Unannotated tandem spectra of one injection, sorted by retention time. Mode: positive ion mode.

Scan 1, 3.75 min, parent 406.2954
73.0631 18
81.0702 25
93.0701 20
95.0857 36
105.0701 29
107.0857 44
109.1016 26
121.1015 20
145.1012 40
157.1013 29
159.1177 44
161.1327 23
171.1173 25
207.1400 23
388.2112 24
388.2865 191
406.2983 999

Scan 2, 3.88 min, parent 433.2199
70.9384 49
80.0012 47
138.9751 48
167.0349 53
359.9395 63
433.2201 999

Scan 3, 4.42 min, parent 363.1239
64.0119 58
70.9072 61
96.9813 69
194.8344 70
195.7907 92
283.1307 155
363.1234 999

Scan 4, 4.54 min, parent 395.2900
67.0547 70
70.0655 999
81.0702 236
87.0919 433
88.0757 187
93.0701 63
95.0856 173
97.0651 55
105.0698 50
107.0858 92
109.1012 170
119.0859 79
121.1014 70
131.0855 60
133.1009 141
135.0807 135
145.1008 140
147.0799 62
147.1173 46
149.1326 46
159.1176 73
161.0956 63
161.1324 72
173.1327 63
187.1486 60
227.1792 53
245.1905 80
255.1743 47
273.1836 49
330.2431 241
359.2693 470
360.2555 55
377.2806 684
378.2865 60
392.3435 49
395.2931 719

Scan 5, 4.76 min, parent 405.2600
88.0420 73
96.0447 107
137.0459 100
145.1009 103
187.1481 82
262.8663 81
293.9718 84
368.8599 79
396.8998 78
405.2592 999

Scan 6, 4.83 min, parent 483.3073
66.9135 35
75.0265 549
92.0530 75
99.0803 37
135.9365 39
483.3083 999

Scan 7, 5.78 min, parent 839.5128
55.9700 33
78.0168 35
84.0814 38
409.1805 101
411.1986 999
412.2014 86
427.1935 84
429.2086 971
430.2099 84
446.2090 51
646.4698 47
704.4135 47

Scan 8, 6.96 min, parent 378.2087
97.9242 45
124.0162 44
261.1023 48
335.1655 422
337.1819 999
344.3714 54
355.1935 545
356.1967 58

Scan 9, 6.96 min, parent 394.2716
75.9734 57
114.0915 97
131.1179 239
337.2140 59
394.2707 999

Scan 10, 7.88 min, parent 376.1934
283.1141 20
331.1344 60
333.1514 184
334.1699 21
335.1664 999
336.1703 130
351.1628 21
376.1935 21

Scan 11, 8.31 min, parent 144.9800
62.9294 213
103.9556 136
121.9661 999
144.9816 42

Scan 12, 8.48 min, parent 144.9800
62.9294 221
103.9555 135
121.9661 999
144.9820 44

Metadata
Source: Rattus
Mass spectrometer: Q Exactive
Preparation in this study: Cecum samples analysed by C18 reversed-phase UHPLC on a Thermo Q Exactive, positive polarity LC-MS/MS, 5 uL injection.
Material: cecum
Method: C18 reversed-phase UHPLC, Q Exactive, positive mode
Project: SEED - Rat Cecum
Tags: SEED, CMI, rat, cecum
